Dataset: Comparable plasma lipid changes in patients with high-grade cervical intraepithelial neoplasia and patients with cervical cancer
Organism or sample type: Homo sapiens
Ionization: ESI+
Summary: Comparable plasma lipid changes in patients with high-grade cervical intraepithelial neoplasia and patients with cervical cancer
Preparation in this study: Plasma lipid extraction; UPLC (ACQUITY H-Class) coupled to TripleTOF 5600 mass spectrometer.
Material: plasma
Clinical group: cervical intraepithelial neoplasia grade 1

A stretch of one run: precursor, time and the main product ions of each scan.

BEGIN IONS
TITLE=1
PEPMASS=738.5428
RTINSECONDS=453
102.128 3
549.481 5
654.657 3
676.461 3
677.332 3
686.682 3
693.809 3
694.807 3
707.219 3
736.224 6
736.305 5
738.542 100
END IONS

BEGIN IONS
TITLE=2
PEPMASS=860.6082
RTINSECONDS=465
518.476 14
518.501 22
536.488 14
830.595 14
842.577 22
860.607 100
860.616 87
END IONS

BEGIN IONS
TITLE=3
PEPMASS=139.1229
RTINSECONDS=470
78.949 4
83.047 4
93.074 4
95.056 4
96.075 4
97.038 4
97.045 4
97.075 9
97.082 9
110.083 4
111.043 4
121.099 4
122.090 4
123.096 4
139.122 100
139.126 39
END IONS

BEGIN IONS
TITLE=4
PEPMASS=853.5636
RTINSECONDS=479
283.014 3
571.556 6
788.305 3
790.563 3
831.567 6
853.557 100
853.573 91
END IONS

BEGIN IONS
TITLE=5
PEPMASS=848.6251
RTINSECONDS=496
782.530 44
782.541 55
782.553 100
782.561 61
782.569 45
782.581 49
790.581 27
848.613 73
848.629 73
848.637 56
END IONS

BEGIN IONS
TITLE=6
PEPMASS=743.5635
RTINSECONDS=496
570.532 11
571.518 17
571.525 17
571.535 61
571.542 83
571.555 78
571.562 100
571.572 55
743.555 50
743.567 55
END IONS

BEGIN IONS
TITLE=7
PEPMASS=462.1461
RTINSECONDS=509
59.063 8
341.013 16
341.018 20
341.024 20
429.077 20
429.083 20
445.098 24
445.107 56
445.116 80
445.125 60
445.137 36
462.147 100
END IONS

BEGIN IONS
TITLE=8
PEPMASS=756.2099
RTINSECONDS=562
184.067 100
184.079 100
731.607 50
732.555 50
752.556 100
END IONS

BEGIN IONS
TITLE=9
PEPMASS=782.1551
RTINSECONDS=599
766.562 66
766.578 100
775.598 34
END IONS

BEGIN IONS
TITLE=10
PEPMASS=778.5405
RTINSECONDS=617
115.083 6
720.563 12
764.549 12
778.532 50
778.540 62
778.548 100
END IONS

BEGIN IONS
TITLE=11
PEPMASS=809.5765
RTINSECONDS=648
626.514 5
751.594 10
809.568 58
809.585 100
END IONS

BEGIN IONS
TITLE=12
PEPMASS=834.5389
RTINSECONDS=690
776.600 77
776.612 84
776.624 100
834.533 46
834.546 70
END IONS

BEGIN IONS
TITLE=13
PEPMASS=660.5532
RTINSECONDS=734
339.286 22
489.413 11
625.510 11
625.527 17
643.504 22
643.521 28
643.547 22
660.546 100
660.554 50
660.561 55
END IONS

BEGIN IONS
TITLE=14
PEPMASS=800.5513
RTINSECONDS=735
800.448 7
800.520 30
800.532 45
800.540 56
800.548 64
800.568 100
800.576 58
800.588 55
800.604 93
800.623 50
800.635 50
800.643 23
800.655 26
800.667 11
800.679 11
800.691 11
800.699 7
800.819 4
END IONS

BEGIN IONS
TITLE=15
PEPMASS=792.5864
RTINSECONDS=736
265.161 5
637.581 5
640.753 5
679.471 5
685.965 5
686.827 5
688.139 5
688.988 5
710.722 5
729.364 5
792.580 100
792.588 80
792.596 46
END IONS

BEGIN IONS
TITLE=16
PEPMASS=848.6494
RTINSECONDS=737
797.607 16
848.643 100
848.660 78
END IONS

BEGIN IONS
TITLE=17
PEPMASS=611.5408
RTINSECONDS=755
576.501 43
576.511 63
611.532 47
611.539 100
611.549 60
END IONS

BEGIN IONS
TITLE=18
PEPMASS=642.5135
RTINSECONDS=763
59.069 7
288.254 7
373.235 7
443.239 7
511.035 7
511.064 7
536.825 7
538.191 7
550.748 7
567.923 7
579.861 7
580.804 7
598.876 7
642.511 77
642.518 100
END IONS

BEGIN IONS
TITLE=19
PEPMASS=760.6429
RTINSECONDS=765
184.073 16
760.639 100
760.650 83
END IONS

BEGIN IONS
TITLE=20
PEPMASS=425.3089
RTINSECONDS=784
59.060 3
59.067 3
365.210 3
366.115 3
367.194 3
380.994 3
405.117 3
416.313 7
425.306 68
425.312 100
END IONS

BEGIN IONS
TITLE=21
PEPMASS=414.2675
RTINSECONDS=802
59.061 5
59.068 10
88.110 15
88.115 25
268.130 5
271.147 5
287.986 5
414.269 100
END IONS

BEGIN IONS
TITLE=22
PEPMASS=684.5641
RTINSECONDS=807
248.990 6
429.100 11
667.486 11
684.560 100
684.571 82
END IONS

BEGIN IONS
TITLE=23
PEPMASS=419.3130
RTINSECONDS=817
57.075 5
293.171 10
375.000 10
419.313 80
419.319 100
END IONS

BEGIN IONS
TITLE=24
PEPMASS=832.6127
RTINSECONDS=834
774.633 22
832.608 100
832.616 77
832.624 89
END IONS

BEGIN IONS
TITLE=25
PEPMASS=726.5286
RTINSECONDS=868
59.063 3
624.866 3
726.524 60
726.539 100
END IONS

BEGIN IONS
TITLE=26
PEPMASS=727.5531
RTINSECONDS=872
59.062 5
631.627 11
656.467 11
727.545 82
727.553 94
727.560 100
END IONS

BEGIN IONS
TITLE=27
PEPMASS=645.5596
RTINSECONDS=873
367.321 21
369.336 26
369.350 57
369.358 82
369.363 31
645.558 100
645.565 94
END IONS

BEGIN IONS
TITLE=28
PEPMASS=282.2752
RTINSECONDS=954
151.029 27
181.127 10
207.096 10
240.155 10
265.246 10
282.274 100
END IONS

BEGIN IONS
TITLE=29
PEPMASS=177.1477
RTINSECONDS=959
59.049 37
59.054 31
98.987 10
101.090 10
101.095 47
149.020 21
177.150 100
END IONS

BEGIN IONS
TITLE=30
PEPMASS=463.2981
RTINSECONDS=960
179.026 13
342.026 13
430.075 13
446.115 48
446.120 52
463.299 100
END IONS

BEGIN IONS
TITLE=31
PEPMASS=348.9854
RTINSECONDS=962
348.972 8
348.977 18
348.988 32
348.998 17
349.006 6
349.048 5
349.054 12
349.059 8
349.178 81
349.186 100
349.204 18
349.228 9
349.283 3
349.328 5
END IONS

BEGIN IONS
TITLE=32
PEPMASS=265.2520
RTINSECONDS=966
149.020 64
149.023 100
205.088 29
265.251 88
END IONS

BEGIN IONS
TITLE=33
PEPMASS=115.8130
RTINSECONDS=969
72.081 4
72.086 5
74.098 100
END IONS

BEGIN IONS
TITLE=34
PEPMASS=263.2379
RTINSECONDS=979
81.043 33
104.993 51
132.133 33
132.136 100
132.139 75
204.940 33
263.236 43
END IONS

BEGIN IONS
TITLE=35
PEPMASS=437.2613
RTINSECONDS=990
88.119 15
181.020 23
377.118 15
379.258 15
437.260 100
END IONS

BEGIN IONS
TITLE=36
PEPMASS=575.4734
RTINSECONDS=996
59.062 28
575.466 100
END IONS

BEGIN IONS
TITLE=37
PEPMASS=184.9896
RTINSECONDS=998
84.080 28
84.084 37
124.956 18
142.938 18
142.968 37
166.964 28
167.962 28
184.986 54
184.990 100
END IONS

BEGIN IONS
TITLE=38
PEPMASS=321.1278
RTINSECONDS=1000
59.060 6
321.125 100
END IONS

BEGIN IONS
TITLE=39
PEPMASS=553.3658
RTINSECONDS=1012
468.196 13
495.325 13
509.025 13
553.370 100
END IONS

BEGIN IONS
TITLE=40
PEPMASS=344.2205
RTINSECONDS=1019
133.083 14
177.116 14
250.999 9
326.995 14
327.008 29
327.072 29
327.077 38
327.085 24
327.187 19
327.194 91
327.205 100
327.210 48
327.217 24
344.222 95
END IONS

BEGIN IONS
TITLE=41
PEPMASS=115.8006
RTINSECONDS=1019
72.085 5
74.098 100
END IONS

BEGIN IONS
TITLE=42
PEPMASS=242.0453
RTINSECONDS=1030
140.997 28
165.000 18
181.976 23
182.020 37
182.024 63
182.029 41
182.035 23
183.992 23
242.044 78
242.048 100
END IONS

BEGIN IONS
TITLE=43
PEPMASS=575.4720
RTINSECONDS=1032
575.242 50
575.255 29
575.381 50
575.388 46
575.404 90
575.415 71
575.421 60
575.432 71
575.449 75
575.459 79
575.465 96
575.472 79
575.479 100
575.489 71
575.510 35
END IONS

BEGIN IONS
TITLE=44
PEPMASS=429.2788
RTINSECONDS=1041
59.064 15
429.276 100
429.284 100
END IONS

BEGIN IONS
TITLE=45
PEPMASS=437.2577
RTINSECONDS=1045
181.022 14
377.120 9
377.208 14
437.256 100
END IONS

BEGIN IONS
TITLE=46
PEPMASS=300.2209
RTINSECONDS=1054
80.952 5
89.063 15
177.113 10
182.024 10
239.149 10
242.042 10
283.168 45
283.173 100
283.177 65
283.265 10
300.217 15
END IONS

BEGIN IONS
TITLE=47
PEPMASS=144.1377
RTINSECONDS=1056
59.055 7
59.065 14
60.046 22
102.091 14
102.097 29
144.138 100
END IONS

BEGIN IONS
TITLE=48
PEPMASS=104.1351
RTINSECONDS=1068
56.055 5
58.070 5
59.068 5
59.072 9
61.055 9
61.072 5
61.084 5
61.090 5
62.020 5
62.046 5
62.053 5
62.062 5
87.106 14
104.132 100
104.135 100
END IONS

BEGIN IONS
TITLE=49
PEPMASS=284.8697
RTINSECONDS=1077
63.000 5
164.916 60
164.922 55
284.868 100
284.873 65
END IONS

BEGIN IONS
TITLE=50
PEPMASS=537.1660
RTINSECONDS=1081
281.046 9
282.051 6
504.086 9
504.105 12
520.126 6
520.133 9
520.142 9
520.152 9
537.158 100
537.168 77
END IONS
